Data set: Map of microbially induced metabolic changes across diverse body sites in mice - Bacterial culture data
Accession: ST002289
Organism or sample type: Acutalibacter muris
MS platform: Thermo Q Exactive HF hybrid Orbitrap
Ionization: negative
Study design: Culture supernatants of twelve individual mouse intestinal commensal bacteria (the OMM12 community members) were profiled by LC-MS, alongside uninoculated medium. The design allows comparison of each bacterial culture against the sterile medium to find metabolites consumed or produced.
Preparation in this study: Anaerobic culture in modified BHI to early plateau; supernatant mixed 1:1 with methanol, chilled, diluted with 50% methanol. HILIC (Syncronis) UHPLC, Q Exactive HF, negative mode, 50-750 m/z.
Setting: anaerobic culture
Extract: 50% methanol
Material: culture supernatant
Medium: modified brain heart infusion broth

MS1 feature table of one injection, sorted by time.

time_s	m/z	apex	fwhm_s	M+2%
355	193.876	1.4e4	20	-
356	300.925	6.2e4	23	-
356	185.949	2.6e4	21	-
356	378.867	1.3e4	18	-
357	215.066	2.4e4	7	-
357	439.218	1.8e4	6	-
357	634.268	1.5e4	3	-
358	471.259	7.7e4	5	-
358	285.111	1.1e4	5	-
359	337.150	7.8e4	5	-
359	295.140	7.3e4	6	-
359	180.899	6.2e4	24	-
359	334.150	2.7e4	5	-
359	482.260	1.5e4	4	-
359	342.129	1.2e4	4	-
359	347.033	1.1e4	4	-
360	136.862	9.3e4	35	-
360	192.928	8.6e4	22	-
360	332.099	4.9e4	40	-
360	516.181	3.4e4	5	-
360	430.027	3.3e4	27	-
360	136.909	2.9e4	23	-
360	362.134	2.0e4	4	-
360	182.896	1.8e4	21	-
360	243.097	1.4e4	7	-
360	338.857	1.1e4	22	-
360	235.925	7.4e4	36	-
360	242.077	7.3e4	5	-
360	129.019	5.7e4	5	-
360	228.062	4.9e4	5	-
360	336.857	4.0e4	19	-
360	173.008	3.7e4	5	-
360	288.082	3.6e4	6	-
360	463.179	3.2e4	4	-
360	314.134	2.9e4	4	-
360	147.938	2.3e4	26	-
360	240.910	2.2e4	18	-
360	85.029	2.1e4	4	-
360	368.912	1.8e4	25	-
360	186.113	1.6e4	10	-
360	194.990	1.1e4	4	-
361	327.129	7.1e4	5	-
361	98.971	2.4e4	35	-
362	229.118	3.7e4	7	-
363	144.943	6.4e4	25	-
363	86.993	2.8e4	12	-
363	87.024	2.2e4	9	-
363	465.158	1.7e4	6	-
363	345.141	1.3e4	5	-
363	360.122	1.1e4	5	-
363	104.035	1.8e4	7	-
363	404.144	1.3e4	3	-
364	162.066	2.4e4	42	-
364	387.285	1.1e4	3	-
364	184.906	1.1e4	31	-
365	314.207	6.1e4	5	-
365	355.161	4.2e4	5	-
365	553.121	3.7e4	4	-
365	360.195	3.0e4	6	-
365	543.166	2.1e4	6	-
365	454.194	1.4e4	5	-
365	340.222	9.5e4	15	-
365	491.153	5.6e4	5	-
365	170.969	5.5e4	16	-
365	559.140	1.5e4	4	-
365	98.906	1.5e4	19	-
365	100.953	1.1e4	31	-
365	207.930	1.1e4	36	-
366	295.126	9.9e4	5	-
366	116.928	9.3e4	23	-
366	256.081	2.6e4	14	-
366	337.137	2.2e4	4	-
366	327.063	2.1e4	4	-
366	468.244	1.3e4	4	-
367	311.100	2.6e4	4	-
367	378.126	2.4e4	6	-
367	253.082	1.5e4	12	-
368	369.176	4.1e4	4	-
368	388.117	2.6e4	5	-
368	362.134	1.2e4	4	-
369	302.149	2.7e4	4	-
369	274.888	2.1e4	13	-
369	314.134	1.6e4	8	-
369	238.956	1.3e4	15	-
369	259.129	1.2e4	18	-
369	118.930	1.1e4	11	-
369	452.873	1.1e4	9	-
370	188.932	9.7e4	28	-
370	293.149	4.3e4	4	-
370	229.045	3.7e4	6	-
370	191.928	3.1e4	29	-
370	414.064	3.0e4	16	-
370	306.093	2.2e4	18	-
370	571.272	1.1e4	6	-
370	426.836	1.1e4	13	-
371	247.111	4.2e4	4	-
371	150.055	3.9e4	12	-
371	295.111	2.6e4	4	-
371	394.171	2.1e4	4	-
371	408.210	1.1e4	14	-
371	382.194	1.1e4	7	-
371	342.875	5.4e4	33	-
371	459.153	5.3e4	4	-
371	112.963	4.3e4	7	-
371	352.161	1.8e4	3	-
371	391.172	1.6e4	4	-
371	384.212	1.2e4	3	-
372	283.126	8.8e4	5	-
372	113.007	5.4e4	3	-
372	481.135	1.8e4	4	-
372	303.133	1.1e4	4	-
372	299.100	1.1e4	5	-
373	351.113	1.9e4	5	-
373	273.071	1.8e4	7	-
373	112.975	1.3e4	18	-
373	366.044	1.1e4	5	-
373	419.100	1.1e4	3	-
373	350.070	7.1e4	5	-
373	253.043	5.1e4	5	-
373	196.022	2.1e4	34	-
373	350.131	1.8e4	5	-
374	113.008	9.7e4	5	-
374	112.963	7.0e4	5	-
374	329.114	4.9e4	4	-
374	449.148	3.3e4	3	-
374	396.137	2.7e4	4	-
374	363.113	2.4e4	5	-
374	418.057	2.2e4	6	-
374	397.101	1.8e4	4	-
374	431.100	1.6e4	5	-
374	321.030	1.4e4	5	-
374	486.044	1.2e4	5	-
374	395.892	1.2e4	5	-
375	283.119	4.1e4	4	-
375	306.943	3.5e4	15	-
375	123.911	3.1e4	8	-
375	267.091	2.4e4	5	-
375	295.053	1.1e4	6	-
375	222.982	8.5e4	18	-
375	256.919	1.9e4	31	-
376	84.990	9.6e4	11	-
376	293.149	6.1e4	4	-
376	374.930	3.3e4	18	-
376	328.902	2.8e4	27	-
376	361.136	2.1e4	4	-
376	634.322	1.6e4	8	-
376	436.899	1.4e4	16	-
377	121.913	1.1e5	12	-
377	263.139	8.8e4	5	-
377	129.975	2.7e4	31	-
377	112.975	1.9e4	5	-
377	243.061	1.4e4	5	-
377	112.963	1.1e5	3	-
377	331.126	3.2e4	4	-
377	442.918	2.8e4	22	-
377	112.995	2.2e4	3	-
377	152.977	1.4e4	27	-
377	190.842	1.1e4	11	-
378	123.911	4.4e4	3	-
378	151.996	3.0e4	31	-
378	299.917	2.5e4	33	-
378	510.905	2.5e4	23	-
378	112.976	2.3e4	8	-
378	324.906	2.2e4	27	-
378	330.897	1.3e4	11	-
378	399.113	1.3e4	4	-
378	165.902	1.3e4	14	-
379	113.008	8.9e4	3	-
379	182.873	4.1e4	25	-
379	314.134	3.5e4	4	-
379	260.915	2.2e4	32	-
379	646.879	1.6e4	20	-
379	425.202	1.3e4	6	-
379	356.005	3.4e4	3	-
379	112.977	3.0e4	5	-
379	394.194	2.6e4	26	-
379	112.995	2.4e4	4	-
379	423.944	1.6e4	3	-
379	249.033	1.4e4	4	-
379	146.908	1.3e4	24	-
379	714.866	1.1e4	11	-
380	112.993	3.3e4	9	-
380	316.165	2.0e4	4	-
380	578.892	1.9e4	20	-
380	327.905	1.6e4	24	-
380	219.983	1.5e4	24	-
380	358.179	1.3e4	21	-
380	462.181	1.2e4	16	-
380	251.802	1.2e4	8	-
380	358.957	1.1e5	18	-
380	494.931	4.8e4	13	-
380	112.975	2.4e4	6	-
380	112.995	2.2e4	4	-
380	179.883	2.1e4	25	-
380	344.217	1.5e4	4	-
380	259.918	1.5e4	19	-
380	463.879	1.1e4	13	-
381	300.119	1.1e4	4	-
382	235.119	2.8e4	6	-
382	331.001	2.7e4	9	-
